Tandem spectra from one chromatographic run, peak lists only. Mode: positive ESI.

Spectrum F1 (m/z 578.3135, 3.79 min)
463.2520|7 435.2581|5 301.1925|8 300.1893|52 280.1335|7 279.1321|53 263.1375|6 255.1687|4 251.1496|5 235.1407|12 228.1329|5 223.1537|5 211.1415|4 202.1246|11 201.1219|100 200.1373|4 174.1296|4 173.1274|60 136.0747|39 129.1006|7 116.0699|24 72.0812|4

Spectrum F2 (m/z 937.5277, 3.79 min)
937.5280|26 727.4171|10 726.4155|41 725.4126|100 708.4033|15 707.4011|29 697.4196|6 627.3495|10 626.3449|28 624.3657|4 608.3348|8 527.2776|8 496.3094|11 478.2606|10 430.2274|7 397.2405|8 395.2623|18 331.1591|12 296.1948|16 230.1116|8 213.1220|26 197.1268|7

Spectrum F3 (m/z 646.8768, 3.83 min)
635.4266|3 634.4239|8 438.3039|4 416.2110|2 398.2010|2 325.2215|4 245.1304|13 244.1275|100 227.1562|2 227.1010|6 226.1537|14 216.0962|2 201.1222|8 173.1277|10 147.0753|23 130.0492|3 129.1017|3 70.0658|3

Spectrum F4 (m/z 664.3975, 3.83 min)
664.3979|52 551.3416|6 550.3389|32 549.3352|100 522.3437|10 521.3408|29 451.2708|5 450.2682|21 437.2551|23 436.2526|84 418.2418|17 409.2603|10 408.2578|44 341.2516|7 337.1847|24 229.1534|14 226.1167|10 209.0910|17 197.1634|5 181.0960|12 129.1014|35 115.0862|5

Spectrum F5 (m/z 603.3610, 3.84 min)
522.2827|3 438.3016|5 369.2435|3 353.2152|3 325.2207|5 311.1701|6 296.1953|5 245.1307|12 244.1272|100 227.1554|4 227.0996|8 226.1533|18 226.1184|2 213.1217|7 201.1215|3 197.1268|5 169.1315|3 147.0751|26 130.0496|7 129.1006|5 101.0703|4 70.0651|4

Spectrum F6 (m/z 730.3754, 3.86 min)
686.3776|3 581.3234|7 491.2348|8 490.2366|25 489.2339|100 471.2238|3 468.2402|6 341.1873|9 340.1842|39 312.1901|4 263.1408|14 244.1286|6 243.1472|4 242.1476|22 228.1037|7 227.1009|65 225.1224|4 214.1535|3 199.1069|13 150.0565|4 131.1161|8 86.0960|5

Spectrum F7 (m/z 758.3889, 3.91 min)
758.3888|21 561.2594|6 560.2570|17 515.2925|3 514.2894|11 490.2249|13 489.2220|46 486.2949|6 392.1716|11 372.2187|3 367.2249|8 316.1578|9 296.1528|5 288.1634|4 270.1743|9 246.1109|13 245.1076|100 217.1281|15 199.1391|12 171.1450|6 169.0930|7 120.0778|3

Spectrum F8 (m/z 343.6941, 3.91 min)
311.1753|13 310.1914|6 274.1482|6 229.1491|29 217.1283|16 215.1284|8 214.1244|100 197.0984|29 186.1301|35 170.1061|6 169.1045|54 157.1043|16 155.0779|26 154.0937|9 142.0941|6 140.0783|9 127.0836|18 120.0779|10 115.0840|4 113.0690|5 112.0845|30 70.0647|40

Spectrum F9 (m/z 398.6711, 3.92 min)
398.6733|21 376.6729|7 376.1721|16 375.6675|39 349.1393|8 341.1406|7 334.6523|31 334.1520|100 326.1357|19 325.1479|11 311.1486|42 285.1211|7 272.1262|9 263.1241|25 260.1266|7 228.0972|10 227.0878|7 222.0937|7 221.1086|8 212.1005|7 207.1002|9 72.0795|8

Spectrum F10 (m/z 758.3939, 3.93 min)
758.3934|16 561.2634|5 560.2603|15 515.2955|3 514.2926|9 490.2280|11 489.2251|40 486.2982|6 392.1747|10 372.2213|3 367.2270|7 316.1596|8 296.1550|5 288.1653|4 270.1761|8 246.1124|12 245.1092|100 217.1295|15 199.1406|12 171.1460|6 169.0941|7 120.0787|3

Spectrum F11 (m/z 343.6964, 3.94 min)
311.1780|12 310.1917|6 294.1493|4 274.1486|5 229.1503|29 217.1302|17 215.1286|11 214.1257|100 197.0997|26 187.1323|5 186.1308|36 169.1055|53 157.1059|16 155.0782|24 154.0954|10 152.0801|5 142.0952|7 140.0787|9 127.0844|18 120.0796|11 112.0850|28 70.0646|39

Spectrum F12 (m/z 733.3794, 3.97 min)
733.3765|6 456.2760|8 377.1779|5 358.2115|17 357.2088|100 340.1817|10 279.1131|6 278.1100|31 264.1379|3 263.1353|23 261.0856|4 260.1579|9 250.1159|4 243.1313|6 242.1475|5 233.0890|3 227.1180|4 226.1525|5 226.1154|30 203.1184|9 198.1211|6 136.0746|8

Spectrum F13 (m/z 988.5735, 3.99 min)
988.5740|100 747.4576|2 746.4581|8 745.4545|18 717.4607|3 646.3899|2 632.3705|2 553.3306|3 550.3379|5 549.3352|16 533.3033|2 521.3408|3 450.2687|2 441.2495|2 440.2473|9 437.2560|2 436.2520|7 408.2569|2 337.1849|2 245.1314|1 244.1274|12 129.1009|1

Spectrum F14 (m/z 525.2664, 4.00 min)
426.1996|3 264.1404|18 263.1367|100 235.1425|13 166.0850|2 137.0789|3 136.0745|36 70.0659|7

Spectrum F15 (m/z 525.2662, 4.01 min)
426.1996|3 264.1402|20 263.1367|100 236.1453|2 235.1421|15 213.1220|2 137.0773|4 136.0744|35 70.0656|8

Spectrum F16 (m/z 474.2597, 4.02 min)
457.2360|8 447.2451|8 439.2283|9 421.2174|11 393.2190|7 333.1731|7 319.6737|8 319.1729|16 304.1683|10 296.1698|8 239.1488|42 230.1560|14 229.1525|100 216.1224|12 211.1121|13 206.1196|8 197.1140|12 196.1081|9 182.1113|7 180.1008|14 155.0808|8 70.0656|18

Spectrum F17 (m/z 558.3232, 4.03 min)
529.3194|3 362.1946|3 361.1918|23 360.1888|100 264.1400|13 263.1370|80 199.1427|5 195.1110|4 171.1478|6 126.0536|4 70.0657|3

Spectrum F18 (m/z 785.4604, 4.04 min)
785.4604|100 768.4350|1 673.3796|2 672.3775|4 669.3660|1 557.3137|1 540.2904|2 530.2960|1 529.3212|1 513.2946|1 512.2940|2 413.2273|1 393.2236|1 313.1962|1 302.1473|1 296.1696|2 274.1532|1 256.1747|2 239.1489|3 230.1572|1 229.1528|5 155.0804|1

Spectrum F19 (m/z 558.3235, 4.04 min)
362.1948|3 361.1921|24 360.1892|100 264.1405|13 263.1370|84 199.1433|4 195.1113|5 171.1480|7 126.0542|4 70.0657|3

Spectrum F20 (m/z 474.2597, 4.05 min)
457.2399|9 447.2420|7 439.2278|9 430.2499|9 421.2157|12 393.2230|7 319.1734|17 304.1679|6 296.1693|7 239.1479|39 230.1571|12 229.1529|100 217.1309|12 216.1207|10 211.1108|9 206.1195|9 197.1140|7 196.1064|6 183.1474|8 182.1121|8 180.1006|18 70.0655|17

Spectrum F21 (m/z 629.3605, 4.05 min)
629.3599|10 514.2988|9 432.2288|8 431.2261|30 367.2311|11 361.1924|19 360.1893|78 316.1624|27 302.1473|7 296.1577|8 270.1790|19 263.1369|34 246.1304|17 245.1272|100 218.1351|12 217.1318|88 199.1427|42 171.1476|25 169.0960|32 141.1007|10 120.0797|13 116.0697|14

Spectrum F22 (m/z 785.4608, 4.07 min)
785.4608|100 677.8341|1 673.3824|1 672.3777|5 557.3165|1 540.2872|2 530.2932|1 529.3197|1 513.2992|1 512.2919|3 313.1953|1 302.1456|1 296.1694|2 258.1067|1 256.1753|3 245.1278|1 244.1279|2 239.1486|5 229.1533|6 187.1051|1 155.0815|1 147.0756|1

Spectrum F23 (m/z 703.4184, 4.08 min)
703.4146|2 701.3877|13 635.4265|3 634.4261|9 601.3308|2 529.2958|3 511.2891|3 440.2438|3 438.3044|4 383.2255|2 296.1921|4 245.1293|12 244.1277|100 227.1007|5 226.1533|8 201.1212|5 197.1276|2 173.1273|2 147.0757|21 130.0491|2 86.0965|2 70.0656|2

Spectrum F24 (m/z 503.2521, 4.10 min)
403.1939|18 346.1701|12 328.1615|11 306.1411|9 301.1865|10 261.1234|12 245.1259|20 234.1303|9 233.1267|24 231.1148|20 230.1117|100 229.1523|19 217.1317|33 213.0872|35 204.1375|8 183.1491|18 155.0809|11 136.0753|29 133.0620|17 127.0862|8 120.0789|15 70.0663|20

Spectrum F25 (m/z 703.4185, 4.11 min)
701.3934|11 700.3956|17 634.4251|7 605.2598|6 602.3309|11 601.3290|23 554.3296|6 504.2792|4 489.2370|5 470.2675|4 455.2598|5 342.1833|5 246.1292|4 245.1306|16 244.1283|100 229.1522|4 227.1007|4 226.1567|6 197.1293|7 169.1316|8 147.0759|18 129.1005|4

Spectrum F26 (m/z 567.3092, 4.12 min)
453.2521|3 452.2471|11 425.2576|3 424.2530|8 340.1657|12 339.1645|76 313.1730|3 312.1718|17 311.1691|100 311.1096|2 295.1476|3 294.1423|26 230.1591|4 229.1532|13 227.0849|4 226.0807|27 209.0545|4 198.0863|4 181.0631|3 116.0698|18 87.1002|3 86.0963|48

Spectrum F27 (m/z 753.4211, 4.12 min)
751.3502|8 711.3840|7 567.3097|8 489.2326|11 453.2467|14 452.2486|48 425.2564|5 424.2529|25 410.2489|10 340.1659|18 339.1638|100 312.1741|12 311.1682|63 294.1425|6 263.1343|6 245.1142|6 230.1566|7 229.1516|21 226.0815|10 155.0810|7 116.0694|8 86.0960|19

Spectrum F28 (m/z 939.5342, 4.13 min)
939.5336|100 923.5050|1 922.5098|1 826.4570|1 467.2692|1 411.2505|1 410.2453|2 229.1528|1 155.0805|1

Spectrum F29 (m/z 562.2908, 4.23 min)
537.2864|9 536.2832|23 518.2722|5 489.2309|5 389.2159|11 373.2192|12 355.2111|5 326.1694|13 264.1412|17 263.1371|100 261.1224|6 245.1280|9 226.1535|27 217.1318|13 209.0912|8 197.1275|7 181.0968|7 169.1329|9 166.0857|11 129.1013|14 120.0800|22 70.0656|12

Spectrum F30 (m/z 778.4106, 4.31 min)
778.4109|52 770.4308|10 769.4282|19 730.3705|11 720.8789|9 569.3336|9 568.8325|19 568.3303|28 520.2717|22 422.1711|15 421.1691|62 310.2101|9 293.1293|19 292.1273|100 275.1004|19 264.1315|14 258.1063|16 226.1172|21 197.1282|20 181.0962|51 169.1323|26 136.0749|74

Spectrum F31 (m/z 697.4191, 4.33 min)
697.4194|13 679.4089|5 470.2771|11 469.2740|45 452.2521|7 451.2636|12 441.2790|5 357.1931|19 356.1908|100 342.2352|8 340.1673|4 339.1649|22 338.1801|21 328.1960|13 311.1696|19 244.1099|9 243.1072|74 229.1532|32 226.0808|11 225.0971|12 198.0865|7 86.0963|5

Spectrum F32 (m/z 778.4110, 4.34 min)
778.4125|44 770.4312|11 769.4294|25 730.3718|11 568.8329|20 568.3304|29 520.2670|10 422.1746|10 421.1686|53 310.2120|10 293.1319|19 292.1276|100 275.1020|26 264.1314|11 258.1078|18 249.1595|9 197.1273|23 181.0962|44 169.1332|30 137.0784|9 136.0746|91 129.1014|12

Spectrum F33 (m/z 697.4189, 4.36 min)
697.4202|10 607.3058|4 470.2756|11 469.2741|37 452.2507|5 451.2636|14 424.2540|4 357.1933|20 356.1903|100 342.2370|9 339.1657|18 338.1805|19 328.1967|11 311.1698|19 244.1085|9 243.1072|77 229.1528|36 228.1320|5 226.0817|12 225.0975|11 198.0875|7 86.0966|7

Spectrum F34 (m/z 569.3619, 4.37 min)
473.2729|10 376.2209|3 343.2379|2 342.2343|11 341.2163|17 323.2057|3 282.1794|3 230.1560|11 229.1530|86 228.1329|59 211.1431|2 201.1412|11 200.1383|100 197.1272|2 183.1481|3 183.1121|7 169.1324|3 155.1171|6 141.1016|3 86.0964|5 70.0656|3

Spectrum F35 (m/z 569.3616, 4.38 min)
473.2731|7 376.2209|2 342.2338|9 341.2162|14 323.2058|3 282.1791|3 230.1559|11 229.1529|81 228.1329|54 211.1427|3 201.1412|10 200.1383|100 183.1483|2 183.1117|8 155.1171|6 141.1013|4 86.0964|5 70.0657|3

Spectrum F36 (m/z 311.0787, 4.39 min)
311.0786|22 245.1015|13 230.0785|5 218.0214|9 173.0572|8 157.0781|8 157.0139|3 156.0759|100 156.0105|42 155.0681|8 154.0604|11 141.0520|4 127.0492|3 125.0576|2 110.0600|3 108.0439|33 92.0493|16

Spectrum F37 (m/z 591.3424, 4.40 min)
591.3435|100 574.3208|4 481.2384|4 480.2620|2 479.2648|10 478.2601|35 477.2800|2 461.2365|1 381.2088|5 364.2152|1 363.1986|2 341.2121|1 335.2020|5 229.1537|10 228.1344|4 227.1017|1 200.1376|4 159.0918|1 136.0719|1 129.1007|2 120.0812|1 70.0653|1

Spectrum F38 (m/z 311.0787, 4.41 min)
311.0790|19 245.1015|12 230.0781|5 218.0212|8 173.0576|8 157.0785|7 157.0128|2 156.0759|100 156.0105|40 155.0677|8 154.0601|12 141.0525|4 127.0497|4 125.0574|3 110.0598|3 109.0467|2 108.0438|37 92.0494|18

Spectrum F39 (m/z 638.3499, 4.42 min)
427.2030|6 426.1992|23 376.2210|3 333.0601|3 264.1404|17 263.1372|100 261.1213|6 233.1268|5 214.1611|3 213.1584|20 186.1670|2 185.1637|19 137.0780|2 136.0748|23 86.0966|2 70.0657|3

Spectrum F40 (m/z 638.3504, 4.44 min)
427.2029|6 426.1994|22 376.2203|3 264.1405|17 263.1374|100 261.1212|6 233.1273|5 214.1617|3 213.1582|21 186.1673|3 185.1638|20 137.0781|2 136.0749|24 86.0965|2 70.0659|3

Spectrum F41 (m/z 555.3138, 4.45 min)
382.1701|36 361.1848|15 360.1878|85 331.1609|21 295.1626|25 264.1406|15 263.1375|65 262.1636|15 261.1579|75 234.1671|16 233.1631|100 230.1115|84 212.1012|14 202.1150|16 197.1290|16 195.0762|15 182.0809|18 169.1336|16 136.0736|17 120.0800|68 119.0803|57 86.0964|41

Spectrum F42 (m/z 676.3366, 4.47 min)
676.3343|7 633.3334|5 431.2133|6 389.2161|9 376.1650|12 326.1687|9 264.1400|19 263.1375|100 245.1271|10 229.0973|7 226.1539|25 217.1328|11 209.0923|8 201.1050|7 181.0960|8 169.1319|5 166.0850|9 136.0748|9 129.1008|16 120.0799|11 104.0529|10 70.0661|7

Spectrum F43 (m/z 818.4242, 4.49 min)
810.4398|12 761.4272|14 680.8380|12 645.3643|12 637.6772|16 637.3414|16 599.3066|16 598.8016|16 567.2897|20 530.3381|20 464.7487|23 446.2015|12 405.2129|12 389.1796|38 292.1282|38 261.1204|19 233.1267|31 226.1180|17 181.0964|20 175.1191|11 136.0748|100 129.1018|20

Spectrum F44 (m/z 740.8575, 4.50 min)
715.3831|8 714.3746|17 633.3315|8 611.3211|9 610.8140|10 389.2146|8 374.1698|5 326.1706|8 264.1409|20 263.1377|100 261.0894|9 245.1279|14 233.0940|24 226.1535|25 217.1315|24 209.0918|8 185.0911|12 167.0819|8 166.0866|9 159.0901|6 136.0744|6 129.1015|20

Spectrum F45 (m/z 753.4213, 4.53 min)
753.4219|51 745.4187|24 744.9175|42 744.4155|49 625.8726|22 625.3727|53 624.8704|72 437.2010|28 409.2048|23 360.1894|34 355.1582|18 338.1326|24 310.2101|18 258.1065|61 240.0958|35 230.1123|68 229.1529|100 213.0866|18 212.1012|32 197.1277|59 195.0755|16 169.1325|89

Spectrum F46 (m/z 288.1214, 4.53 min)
288.1205|14 204.0992|23 169.0665|2 168.0641|28 151.0389|9 122.0669|8 121.0640|100 105.0470|2 103.0530|8 95.0504|4 93.0700|11 85.0314|2 84.0442|3

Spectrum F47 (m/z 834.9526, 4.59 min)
834.9522|69 730.3712|14 689.3903|10 686.3931|9 625.8751|9 625.3732|22 624.8720|30 617.2893|10 422.1724|14 421.1694|62 310.2106|8 293.1305|17 292.1274|100 275.1010|19 264.1324|11 258.1072|16 230.1565|9 229.1533|61 197.1275|22 181.0961|44 169.1328|22 136.0750|68

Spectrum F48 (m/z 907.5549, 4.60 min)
907.5541|100 681.4143|6 680.4109|25 679.4089|66 662.3825|8 652.4179|5 651.4141|11 567.3284|17 566.3256|58 549.2991|6 539.3322|6 538.3303|19 454.2445|11 453.2423|39 436.2161|4 425.2475|6 356.1904|4 340.1591|12 339.2000|5 229.1530|7 226.1174|5 211.1426|4

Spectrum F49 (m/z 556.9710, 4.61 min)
422.1742|6 421.1703|18 410.2497|6 367.2308|6 313.6865|7 310.2126|6 293.1281|8 292.1276|35 275.0994|14 264.1338|6 258.1049|9 230.1571|9 229.1533|85 209.0897|6 197.1277|21 181.0959|53 169.1326|25 155.0809|12 137.0781|11 136.0752|100 129.1006|7 70.0669|15

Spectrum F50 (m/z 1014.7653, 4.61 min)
1014.7635|69 899.8039|27 899.4659|39 899.1296|23 766.4461|19 680.8370|35 680.3328|34 666.3369|21 599.3034|33 598.8046|47 568.2891|19 567.2862|49 420.2204|23 389.1791|59 292.1269|46 261.1234|33 233.1277|30 226.1163|26 217.1169|68 181.0960|23 136.0746|100 129.1012|22

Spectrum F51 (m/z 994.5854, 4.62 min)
994.5863|96 795.4741|19 794.4709|43 767.4434|44 766.4399|100 750.4222|12 749.4216|31 748.4302|39 738.4454|13 698.3815|19 654.3594|27 653.3573|70 636.3376|22 635.3466|34 567.3285|20 566.3262|66 540.2744|17 454.2457|15 453.2427|63 425.2483|15 340.1594|39 226.1175|18

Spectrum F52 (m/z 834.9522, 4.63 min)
834.9526|82 730.3746|13 689.3940|11 625.8739|12 625.3751|25 624.8708|30 473.2707|16 422.1738|13 421.1693|76 310.2127|10 293.1309|21 292.1276|100 275.1016|16 264.1347|11 258.1080|15 230.1548|13 229.1527|72 197.1270|26 181.0964|41 169.1321|22 136.0750|67 129.1015|11

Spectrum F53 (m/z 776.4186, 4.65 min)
726.4170|11 725.4141|25 708.4029|7 707.4044|12 626.3467|12 608.3348|6 584.3231|14 583.3203|38 555.3255|7 496.3090|6 472.2896|7 455.2629|14 397.2432|7 395.2621|10 355.1586|8 342.1792|9 331.1595|15 296.1954|17 246.1149|12 245.1119|100 230.1122|20 197.1276|9

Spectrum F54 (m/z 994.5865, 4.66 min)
994.5864|46 881.5280|12 880.5214|23 794.4717|23 767.4429|23 766.4398|52 752.4652|13 749.4207|16 748.4293|21 699.3852|39 698.3820|100 654.3598|13 653.3575|39 636.3387|12 635.3463|18 583.3190|23 567.3281|11 566.3260|34 455.2611|14 453.2427|33 340.1595|21 226.1174|11

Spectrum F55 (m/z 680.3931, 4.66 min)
453.2498|2 452.2473|9 424.2532|6 342.2368|5 340.1670|6 339.1645|37 312.1734|6 311.1694|34 294.1432|5 230.1566|12 229.1535|100 226.0806|5 183.1486|2 86.0964|13

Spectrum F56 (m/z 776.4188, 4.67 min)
726.4167|8 725.4135|22 708.4031|6 707.4045|10 626.3458|9 584.3231|13 583.3195|36 555.3268|6 486.2679|6 472.2891|6 455.2623|14 397.2422|7 395.2643|9 355.1585|7 342.1805|11 331.1591|15 298.1754|6 296.1952|17 246.1151|12 245.1119|100 230.1121|22 197.1277|10

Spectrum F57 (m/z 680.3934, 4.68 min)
659.3283|3 658.8265|4 453.2471|2 452.2467|9 424.2530|6 342.2361|4 341.2163|2 340.1677|7 339.1643|38 312.1737|6 311.1696|38 294.1425|5 230.1557|13 229.1534|100 228.1326|3 226.0816|5 183.1487|2 86.0965|14 70.0656|3

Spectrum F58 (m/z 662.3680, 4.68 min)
593.3627|5 584.3229|7 583.3196|21 555.3243|5 497.3148|7 496.3104|24 472.2903|6 455.2621|15 427.2676|5 398.2433|6 397.2433|24 369.2486|6 355.1579|5 342.1786|12 298.1737|17 297.1852|8 296.1948|7 246.1151|13 245.1118|100 209.0901|5 199.1071|6 197.1272|5

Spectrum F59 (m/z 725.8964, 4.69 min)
724.3694|31 723.3641|40 624.3691|16 584.3198|11 583.3186|29 555.3218|11 525.3019|11 473.2777|11 472.2866|10 455.2589|14 426.2296|10 361.2161|12 342.1807|9 296.1946|22 279.1338|15 246.1143|14 245.1129|100 230.1130|25 209.0923|9 136.0757|11 129.1014|23 84.0794|11

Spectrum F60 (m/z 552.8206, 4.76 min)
529.3455|8 515.3715|6 514.3665|17 401.2859|20 371.1912|17 334.1742|9 288.2014|23 271.1746|12 258.1065|15 253.1646|8 249.1580|6 243.1325|11 240.0971|8 221.0902|30 215.1382|10 214.1532|5 194.0996|11 193.0963|100 175.1180|5 137.0788|7 136.0749|86 86.0967|25

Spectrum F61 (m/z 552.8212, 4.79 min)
514.3696|18 401.2847|17 371.1879|8 353.1851|8 334.1766|12 288.2018|18 271.1741|13 258.1062|18 253.1688|8 249.1575|8 243.1355|9 240.0975|11 229.1527|10 221.0914|32 215.1397|10 214.1546|7 197.1265|9 194.0994|11 193.0965|100 137.0820|8 136.0757|81 86.0962|24

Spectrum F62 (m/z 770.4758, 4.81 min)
770.4758|6 572.3403|5 475.2785|5 474.2759|28 473.2729|100 395.2630|2 377.2240|3 376.2212|13 360.1895|4 342.1793|4 298.2099|2 296.1957|2 279.1690|3 245.1266|4 217.1318|3 199.1432|8 197.1275|3 171.1487|4

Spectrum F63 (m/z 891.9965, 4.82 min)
891.9961|100 746.4371|8 745.9351|11 730.3728|17 682.4160|12 681.9149|23 681.4139|30 617.2886|13 422.1716|14 421.1698|65 342.2365|37 310.2107|9 293.1297|12 292.1273|81 275.1010|14 258.1071|10 211.1429|12 197.1282|15 183.1483|10 181.0965|28 169.1324|15 136.0751|47

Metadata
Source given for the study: food metagenome
Acquired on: maXis
Study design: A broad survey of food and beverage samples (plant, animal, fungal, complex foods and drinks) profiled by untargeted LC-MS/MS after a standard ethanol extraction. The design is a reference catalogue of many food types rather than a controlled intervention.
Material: Cheese_goat_semi_hard_or_soft
Extract: ethanol-water (19:1)
Method: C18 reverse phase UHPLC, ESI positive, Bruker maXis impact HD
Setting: solid material, frozen
Title: GFOP - Food - Beverage - Data set 1
Keywords: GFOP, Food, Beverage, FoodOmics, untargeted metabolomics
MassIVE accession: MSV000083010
